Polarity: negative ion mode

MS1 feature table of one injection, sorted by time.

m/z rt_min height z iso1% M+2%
200.887 7.19 1.7e1 - - -
296.790 7.19 1.6e1 - - -
190.883 7.21 2.8e1 - - -
222.821 7.21 2.6e1 - - -
299.777 7.21 2.3e1 - - -
188.882 7.21 2.3e1 - - -
260.812 7.21 2.0e1 - - -
216.818 7.21 1.6e1 - - -
316.751 7.21 1.4e1 - - -
320.745 7.24 2.0e1 - - -
142.890 7.26 2.6e1 - - -
364.723 7.26 2.6e1 - - -
529.716 7.26 1.8e1 - - -
394.810 7.26 1.4e1 - - -
236.859 7.28 1.5e1 - - -
483.700 7.28 1.3e1 - - -
322.744 7.30 2.3e1 - - -
184.886 7.30 2.3e1 - - -
100.929 7.31 1.3e1 - - -
117.928 7.31 8.1e0 - - -
248.931 7.33 2.5e1 - - -
418.776 7.33 2.4e1 - - -
554.617 7.33 1.0e1 - - -
217.823 7.35 1.8e1 - - -
318.741 7.35 1.5e1 - - -
166.887 7.36 2.2e1 - - -
102.929 7.36 2.2e1 - - -
259.813 7.36 1.7e1 - - -
245.811 7.36 1.3e1 - - -
241.858 7.36 1.2e1 - - -
248.853 7.36 1.1e1 - - -
312.779 7.38 2.3e1 - - -
204.879 7.38 1.9e1 - - -
219.818 7.38 1.5e1 - - -
176.843 7.38 9.2e0 - - -
418.771 7.40 2.7e1 - - -
246.929 7.40 2.3e1 - - -
271.857 7.40 1.3e1 - - -
342.842 7.41 2.8e1 - - -
698.547 7.41 1.1e1 - - -
330.759 7.41 9.5e0 - - -
634.624 7.41 9.1e0 - - -
458.662 7.41 8.1e0 - - -
174.895 7.43 2.0e1 - - -
319.740 7.43 1.9e1 - - -
507.628 7.43 1.4e1 - - -
674.547 7.43 9.1e0 - - -
222.824 7.45 2.1e1 - - -
260.816 7.45 1.5e1 - - -
294.788 7.45 1.3e1 - - -
186.887 7.45 1.2e1 - - -
372.693 7.45 1.2e1 - - -
403.712 7.45 1.1e1 - - -
443.666 7.47 1.1e1 - - -
402.690 7.47 9.1e0 - - -
244.857 7.48 2.1e1 - - -
309.777 7.48 1.7e1 - - -
239.864 7.48 1.5e1 - - -
492.722 7.50 2.8e1 - - -
262.812 7.50 2.6e1 - - -
180.935 7.50 1.1e1 - - -
500.718 7.50 8.1e0 - - -
202.887 7.52 2.8e1 - - -
188.877 7.52 2.3e1 - - -
316.760 7.52 2.2e1 - - -
100.931 7.52 1.3e1 - - -
317.755 7.52 1.1e1 - - -
257.818 7.52 1.0e1 - - -
390.792 7.53 2.4e1 - - -
364.712 7.53 2.2e1 - - -
174.856 7.53 1.9e1 - - -
533.676 7.53 1.0e1 - - -
192.925 7.53 7.6e0 - - -
529.705 7.55 1.6e1 - - -
237.863 7.57 1.8e1 - - -
584.575 7.57 1.0e1 - - -
609.612 7.58 1.0e1 - - -
253.830 7.58 9.1e0 - - -
429.789 7.60 2.7e1 - - -
206.870 7.60 1.4e1 - - -
176.851 7.60 1.2e1 - - -
294.795 7.60 9.1e0 - - -
367.723 7.62 1.8e1 - - -
309.777 7.62 1.6e1 - - -
117.925 7.62 1.4e1 - - -
399.709 7.62 1.1e1 - - -
298.781 7.64 2.7e1 - - -
531.710 7.64 1.9e1 - - -
438.670 7.64 1.4e1 - - -
403.701 7.64 1.0e1 - - -
246.931 7.65 2.0e1 - - -
434.655 7.65 1.3e1 - - -
459.760 7.65 1.1e1 - - -
250.935 7.67 2.3e1 - - -
533.686 7.67 1.9e1 - - -
217.820 7.67 1.7e1 - - -
357.718 7.67 1.1e1 - - -
299.778 7.69 2.3e1 - - -
261.812 7.69 1.4e1 - - -
318.747 7.69 1.3e1 - - -
